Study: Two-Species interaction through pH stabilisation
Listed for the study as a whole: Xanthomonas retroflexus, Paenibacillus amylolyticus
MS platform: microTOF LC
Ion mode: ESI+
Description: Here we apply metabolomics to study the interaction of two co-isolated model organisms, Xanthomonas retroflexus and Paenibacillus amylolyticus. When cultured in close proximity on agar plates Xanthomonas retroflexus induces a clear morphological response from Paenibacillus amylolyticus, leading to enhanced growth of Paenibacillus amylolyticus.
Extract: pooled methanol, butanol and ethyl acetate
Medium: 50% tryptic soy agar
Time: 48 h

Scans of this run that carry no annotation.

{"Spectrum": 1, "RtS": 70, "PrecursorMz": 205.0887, "msms": [[118.065, 999], [143.073, 643], [146.059, 343], [144.080, 326], [117.059, 288], [142.064, 277], [115.053, 270], [132.079, 208], [130.066, 179], [170.059, 131], [159.092, 90], [116.053, 75], [147.064, 67], [91.055, 52], [188.069, 48], [119.068, 45]]}

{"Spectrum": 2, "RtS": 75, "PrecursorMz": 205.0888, "msms": [[118.066, 999], [143.073, 820], [146.059, 623], [142.064, 402], [144.079, 395], [115.054, 395], [130.065, 300], [117.060, 221], [132.079, 165], [170.059, 148], [119.070, 131], [91.054, 129], [147.065, 76], [145.081, 70], [116.058, 68], [155.062, 62], [159.093, 42]]}

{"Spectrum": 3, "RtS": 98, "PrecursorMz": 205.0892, "msms": [[118.066, 999], [143.073, 643], [146.060, 575], [115.054, 500], [144.080, 323], [142.065, 257], [130.065, 256], [117.059, 249], [132.081, 230], [170.060, 161], [91.052, 94], [159.092, 87], [119.068, 84], [116.058, 67], [188.072, 55], [147.064, 48], [145.084, 32]]}

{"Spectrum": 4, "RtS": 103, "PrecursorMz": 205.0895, "msms": [[118.066, 999], [143.073, 734], [146.061, 572], [115.054, 440], [144.080, 392], [142.065, 342], [117.058, 276], [130.065, 242], [132.082, 190], [170.060, 151], [91.053, 104], [159.092, 98], [119.068, 86], [116.057, 75], [188.071, 72], [147.065, 65], [155.062, 43], [145.080, 41], [133.084, 39]]}

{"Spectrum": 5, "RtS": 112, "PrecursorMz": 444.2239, "msms": [[244.130, 999], [227.103, 203], [147.078, 199], [173.130, 195], [245.134, 153], [188.070, 143], [130.052, 113], [146.058, 48], [197.131, 42]]}

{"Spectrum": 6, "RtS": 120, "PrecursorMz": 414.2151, "msms": [[244.130, 999], [147.077, 307], [227.102, 194], [130.049, 154], [143.116, 126], [183.148, 102], [245.132, 96], [129.100, 78], [226.121, 62], [171.110, 52], [316.181, 46], [127.088, 43], [197.134, 41]]}

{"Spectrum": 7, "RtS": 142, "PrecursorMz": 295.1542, "msms": [[136.076, 999], [119.050, 452], [91.052, 243], [137.077, 89], [118.065, 70], [107.048, 51], [120.057, 46], [92.056, 32]]}

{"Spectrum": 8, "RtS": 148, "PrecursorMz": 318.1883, "msms": [[159.114, 999], [114.091, 151], [160.118, 104], [136.072, 53]]}

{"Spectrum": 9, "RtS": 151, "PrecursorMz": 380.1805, "msms": [[272.137, 999], [315.177, 493], [375.180, 269], [273.139, 184], [200.152, 163], [130.050, 158], [213.087, 158], [255.111, 149], [227.113, 148], [183.123, 136], [316.181, 91], [112.087, 79], [358.153, 70], [136.077, 69], [211.139, 69], [376.179, 63], [129.101, 53], [155.083, 51], [195.079, 47], [175.121, 46], [212.100, 44], [127.085, 41], [120.083, 38], [256.115, 37], [110.068, 32]]}

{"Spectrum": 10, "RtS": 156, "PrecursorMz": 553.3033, "msms": [[244.130, 999], [211.145, 189], [147.077, 122], [183.150, 117], [245.131, 90], [227.104, 64], [310.212, 36], [155.082, 34]]}

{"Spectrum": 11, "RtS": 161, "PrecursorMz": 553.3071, "msms": [[244.131, 999], [211.146, 182], [245.133, 117], [147.077, 106], [183.149, 98], [227.104, 64], [212.148, 32], [310.214, 30]]}

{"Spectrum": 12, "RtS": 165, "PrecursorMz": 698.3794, "msms": [[312.194, 999], [217.119, 568], [318.167, 431], [211.145, 375], [183.149, 312], [528.303, 207], [268.167, 205], [313.195, 188], [383.231, 176], [294.182, 175], [529.306, 90], [215.142, 85], [226.119, 85], [199.110, 80], [510.287, 74], [482.297, 70], [218.123, 67], [269.167, 67], [319.169, 66], [300.149, 59], [339.200, 53], [212.146, 48], [365.217, 47], [184.153, 46], [171.106, 43], [486.254, 41], [384.227, 41], [381.253, 41], [228.170, 38], [136.075, 38], [454.295, 37], [483.295, 36], [295.188, 35], [143.117, 34], [284.194, 33], [314.189, 33]]}

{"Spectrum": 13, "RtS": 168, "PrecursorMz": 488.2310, "msms": [[244.131, 999], [341.184, 718], [120.081, 558], [217.134, 399], [229.155, 367], [211.144, 350], [245.130, 281], [136.075, 161], [279.161, 160], [147.078, 132], [342.185, 124], [233.133, 96], [129.101, 82], [166.087, 74], [231.113, 74], [226.122, 69], [218.136, 63], [183.148, 62], [227.099, 57], [213.125, 54], [235.140, 54], [201.118, 52], [126.053, 49], [246.135, 49], [212.146, 47], [376.186, 44], [228.115, 40]]}

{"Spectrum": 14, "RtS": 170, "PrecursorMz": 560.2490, "msms": [[245.115, 999], [169.098, 185], [141.103, 137], [246.118, 121], [217.134, 75], [120.082, 71], [392.183, 64], [316.168, 64], [298.156, 44]]}

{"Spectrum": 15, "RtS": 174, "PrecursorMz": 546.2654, "msms": [[233.129, 999], [261.125, 488], [234.132, 207], [279.135, 175], [376.186, 116], [136.077, 111], [143.116, 69], [262.129, 60], [244.134, 58], [268.164, 58], [116.073, 56], [120.081, 50], [129.104, 46], [211.140, 43], [226.128, 33], [280.142, 31], [200.144, 31]]}

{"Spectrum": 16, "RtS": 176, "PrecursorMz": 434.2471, "msms": [[244.131, 999], [129.104, 397], [216.135, 358], [217.136, 309], [315.204, 288], [147.076, 274], [297.190, 225], [141.104, 216], [245.131, 195], [263.139, 186], [227.108, 171], [369.250, 155], [130.054, 155], [247.111, 141], [353.221, 141], [270.184, 136], [254.150, 131], [256.166, 122], [120.082, 117], [428.283, 116], [183.149, 111], [198.125, 107], [226.126, 101], [310.213, 97], [280.165, 95], [412.255, 95], [110.071, 89], [185.164, 88], [341.258, 78], [116.069, 77], [211.144, 76], [197.132, 75], [253.159, 73], [228.171, 70], [313.191, 68], [252.169, 67]]}

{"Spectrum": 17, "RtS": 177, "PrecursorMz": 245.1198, "msms": [[154.074, 999], [120.081, 848], [172.111, 248], [153.065, 210], [98.058, 170], [103.055, 130], [155.075, 78], [112.026, 77], [217.134, 77], [148.077, 70], [126.080, 58], [125.071, 56], [121.087, 51]]}

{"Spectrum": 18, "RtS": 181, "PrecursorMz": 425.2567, "msms": [[211.146, 999], [169.134, 843], [183.150, 567], [197.130, 386], [116.071, 158], [215.141, 151], [212.149, 134], [310.214, 107], [170.139, 75], [312.194, 74], [198.133, 63], [184.150, 57], [241.154, 38], [126.056, 34], [98.058, 32]]}

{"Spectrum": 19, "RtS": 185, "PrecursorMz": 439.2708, "msms": [[229.156, 999], [326.210, 607], [183.150, 133], [230.158, 111], [327.212, 104], [211.145, 95], [98.059, 43], [126.056, 34]]}

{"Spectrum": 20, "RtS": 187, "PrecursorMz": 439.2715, "msms": [[229.156, 999], [326.209, 674], [183.150, 196], [327.212, 141], [211.146, 132], [230.159, 126], [126.056, 36], [98.058, 34], [195.113, 31]]}

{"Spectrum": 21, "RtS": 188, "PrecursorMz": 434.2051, "msms": [[129.103, 999], [263.139, 968], [110.071, 963], [226.120, 443], [176.120, 323], [251.151, 297], [207.148, 287], [337.152, 259], [217.137, 259], [223.157, 245], [244.132, 225], [166.068, 208], [264.143, 208], [235.121, 194], [355.161, 183], [234.125, 180], [120.081, 174], [233.143, 174], [302.150, 172], [364.174, 162], [289.160, 158], [351.249, 155], [173.130, 140], [229.155, 139], [326.208, 134], [209.088, 109], [382.195, 109], [181.064, 103], [221.139, 102], [178.130, 101], [319.139, 100], [279.147, 96], [214.191, 95], [245.133, 88], [419.207, 75], [177.122, 73]]}

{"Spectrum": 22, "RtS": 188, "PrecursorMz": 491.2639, "msms": [[229.156, 999], [136.077, 216], [235.145, 134], [245.130, 115], [230.159, 107]]}

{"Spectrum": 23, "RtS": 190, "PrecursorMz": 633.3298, "msms": [[211.146, 999], [292.130, 889], [339.205, 791], [310.141, 743], [293.117, 739], [183.149, 565], [520.276, 394], [242.152, 237], [324.231, 210], [452.288, 192], [247.109, 162], [212.148, 130], [503.252, 126], [521.279, 113], [341.251, 112], [182.085, 111], [340.205, 110], [306.220, 103], [311.154, 90], [184.152, 85], [453.289, 80], [423.224, 79], [294.122, 69], [296.233, 64], [357.214, 60], [243.151, 52], [424.279, 50], [470.293, 45], [189.093, 44], [147.078, 43], [214.149, 42], [136.077, 42], [321.188, 38], [226.126, 37], [263.135, 37], [248.112, 36]]}

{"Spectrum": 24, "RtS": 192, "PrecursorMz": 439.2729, "msms": [[229.156, 999], [326.209, 671], [183.150, 302], [211.145, 268], [230.158, 121], [327.212, 117], [212.147, 38], [184.153, 38], [98.059, 32]]}

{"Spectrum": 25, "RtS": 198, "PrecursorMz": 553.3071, "msms": [[229.155, 999], [326.208, 994], [200.139, 235], [327.213, 202], [230.159, 148], [228.135, 62], [325.184, 45], [155.118, 35], [183.119, 35], [126.055, 31]]}

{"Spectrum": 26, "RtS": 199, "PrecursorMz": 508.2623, "msms": [[229.154, 999], [337.222, 485], [136.076, 471], [244.165, 464], [183.149, 391], [155.082, 337], [217.133, 315], [252.134, 216], [365.219, 193], [326.208, 180], [245.142, 158], [230.158, 152], [226.153, 111], [127.090, 106], [171.076, 101], [211.143, 99], [261.124, 95], [233.130, 86], [338.226, 83], [147.111, 81], [253.143, 73], [120.082, 73], [129.099, 66], [249.161, 65], [218.133, 62], [484.292, 62], [119.050, 62], [240.168, 60], [284.142, 54], [137.075, 53]]}

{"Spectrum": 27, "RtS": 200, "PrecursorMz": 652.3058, "msms": [[279.135, 999], [211.145, 274], [280.138, 156], [183.149, 134], [233.128, 130], [136.076, 108], [374.207, 89], [442.196, 84], [261.125, 83], [212.146, 46], [356.196, 41], [229.153, 33]]}

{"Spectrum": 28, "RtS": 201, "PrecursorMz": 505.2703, "msms": [[229.155, 999], [136.076, 482], [183.150, 216], [244.165, 207], [337.222, 201], [155.082, 170], [217.134, 132], [249.158, 119], [230.159, 106], [252.135, 101], [365.219, 99], [233.129, 84], [226.146, 76], [120.082, 71], [211.139, 68], [127.087, 62], [304.696, 61], [240.172, 61], [261.121, 61], [171.077, 47], [143.084, 47], [215.138, 44], [302.166, 39], [245.133, 38], [484.287, 35]]}

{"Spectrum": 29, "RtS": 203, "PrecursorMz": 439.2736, "msms": [[183.149, 999], [211.146, 926], [229.156, 409], [326.209, 196], [212.148, 154], [184.153, 112], [116.071, 96], [327.211, 54], [230.161, 51], [324.230, 46], [126.056, 42]]}

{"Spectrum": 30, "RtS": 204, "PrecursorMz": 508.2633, "msms": [[229.155, 999], [136.076, 490], [337.225, 286], [244.166, 269], [217.135, 213], [155.082, 191], [183.150, 188], [230.158, 178], [252.135, 144], [249.159, 138], [365.222, 121], [245.134, 115], [226.155, 76], [261.125, 75], [120.081, 69], [302.169, 66], [137.080, 64], [240.174, 60], [338.225, 54], [233.130, 51], [129.102, 46], [127.088, 44], [366.221, 42], [147.112, 39], [218.136, 38], [484.296, 38], [304.695, 38], [156.081, 36], [119.048, 35], [211.147, 32], [250.160, 32], [434.278, 31], [326.208, 30]]}

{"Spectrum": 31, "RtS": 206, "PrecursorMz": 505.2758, "msms": [[229.156, 999], [136.076, 344], [337.224, 172], [244.166, 159], [249.159, 149], [155.081, 141], [183.150, 139], [230.158, 137], [217.136, 112], [365.220, 107], [252.135, 84], [120.081, 75], [233.131, 56], [245.131, 55], [240.170, 53], [261.129, 51], [226.154, 40], [302.167, 36], [250.164, 30]]}

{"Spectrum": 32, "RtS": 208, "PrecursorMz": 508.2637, "msms": [[337.225, 999], [244.166, 957], [136.077, 626], [217.135, 599], [155.083, 521], [183.149, 401], [252.135, 390], [365.220, 388], [233.128, 299], [261.125, 258], [338.228, 219], [240.173, 218], [226.154, 215], [120.082, 205], [304.696, 165], [147.113, 161], [218.137, 126], [229.155, 117], [484.292, 106], [119.049, 102], [245.141, 101], [129.101, 93], [399.206, 91], [127.087, 89], [366.223, 88], [253.137, 67], [147.042, 66], [184.154, 65], [269.164, 63], [302.158, 62], [268.165, 57], [234.132, 55], [408.191, 50], [339.230, 47], [246.133, 43], [284.144, 41]]}

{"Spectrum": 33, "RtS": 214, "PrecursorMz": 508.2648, "msms": [[337.225, 999], [244.166, 848], [217.135, 454], [365.218, 423], [136.076, 394], [155.082, 355], [183.150, 323], [252.135, 284], [233.130, 220], [240.172, 209], [245.135, 206], [261.125, 198], [338.227, 186], [120.081, 145], [226.156, 139], [304.697, 135], [147.112, 114], [218.136, 114], [366.222, 87], [484.289, 86], [399.202, 64], [253.135, 60], [129.104, 57], [434.269, 54], [302.159, 53], [229.152, 51], [408.194, 51], [268.165, 48], [211.145, 47], [127.086, 44], [130.084, 44], [305.194, 42], [119.049, 41], [246.142, 39], [454.301, 38], [262.126, 34]]}

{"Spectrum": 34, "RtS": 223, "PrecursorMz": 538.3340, "msms": [[215.140, 999], [229.154, 909], [211.145, 874], [183.150, 429], [216.144, 221], [230.159, 180], [212.147, 177], [120.082, 92], [324.227, 91], [197.125, 89], [310.211, 87], [184.150, 86], [169.131, 63], [328.221, 63], [421.283, 54]]}

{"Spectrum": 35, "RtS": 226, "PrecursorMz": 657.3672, "msms": [[360.193, 999], [263.141, 687], [361.195, 234], [199.145, 146], [264.143, 90], [171.149, 80], [197.128, 49], [298.214, 34]]}

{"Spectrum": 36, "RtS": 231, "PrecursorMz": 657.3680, "msms": [[360.193, 999], [263.140, 583], [361.195, 245], [199.144, 158], [264.143, 93], [171.150, 57], [197.129, 43], [362.198, 43], [296.196, 33]]}

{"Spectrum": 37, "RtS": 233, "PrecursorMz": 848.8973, "msms": [[341.183, 999], [244.131, 354], [342.187, 212], [684.351, 138], [474.212, 91], [245.125, 82], [346.153, 59], [120.079, 57], [226.122, 52], [446.219, 47], [263.138, 46], [530.780, 39], [296.158, 39], [363.177, 39], [217.135, 37], [360.192, 36], [531.283, 35], [395.229, 34], [229.152, 34], [475.213, 34], [488.258, 33], [343.189, 33], [227.107, 33], [685.354, 33], [339.200, 32]]}

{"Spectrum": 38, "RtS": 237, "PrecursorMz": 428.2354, "msms": [[298.178, 999], [397.245, 662], [199.110, 593], [263.141, 493], [197.130, 456], [296.198, 450], [169.134, 384], [171.115, 378], [280.168, 234], [369.248, 206], [299.179, 170], [398.248, 131], [279.170, 103], [198.133, 102], [395.260, 95], [236.139, 84], [379.233, 74], [200.112, 69], [170.136, 62], [360.194, 62], [153.106, 59], [181.101, 59], [264.142, 58], [297.200, 57], [281.173, 56], [234.162, 56], [370.255, 55], [270.181, 55], [300.187, 54], [120.082, 44], [209.122, 41], [268.202, 40], [252.170, 40], [399.257, 38], [201.120, 37], [352.224, 35]]}

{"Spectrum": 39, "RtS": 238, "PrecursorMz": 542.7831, "msms": [[263.140, 999], [360.192, 412], [197.129, 283], [296.197, 218], [264.142, 196], [169.133, 195], [230.115, 164], [298.174, 122], [361.198, 98], [331.162, 96], [397.243, 74], [280.168, 59], [199.114, 57], [119.082, 56], [195.084, 52], [226.156, 45], [527.286, 43], [231.116, 42], [202.118, 42], [213.090, 42], [217.135, 40], [384.189, 40], [129.102, 38], [299.183, 37], [212.112, 35], [265.144, 34], [395.264, 33], [136.076, 33], [509.276, 32], [120.082, 32], [167.114, 32], [297.200, 32], [398.251, 31], [369.249, 31]]}

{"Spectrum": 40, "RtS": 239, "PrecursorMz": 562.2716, "msms": [[263.141, 999], [226.155, 361], [120.080, 249], [264.145, 190], [373.224, 181], [536.289, 181], [326.177, 174], [303.177, 160], [217.135, 148], [169.134, 139], [129.101, 133], [389.217, 108], [209.095, 96], [320.164, 92], [181.100, 91], [197.127, 90], [261.128, 82], [245.130, 82], [279.169, 81], [166.084, 77], [355.209, 76], [537.292, 69], [489.228, 65], [227.156, 61], [518.268, 60], [303.677, 58], [244.133, 58], [361.217, 52], [327.179, 52], [390.225, 52], [218.138, 50], [265.150, 49], [371.208, 49], [274.155, 48], [360.187, 48], [374.210, 48]]}
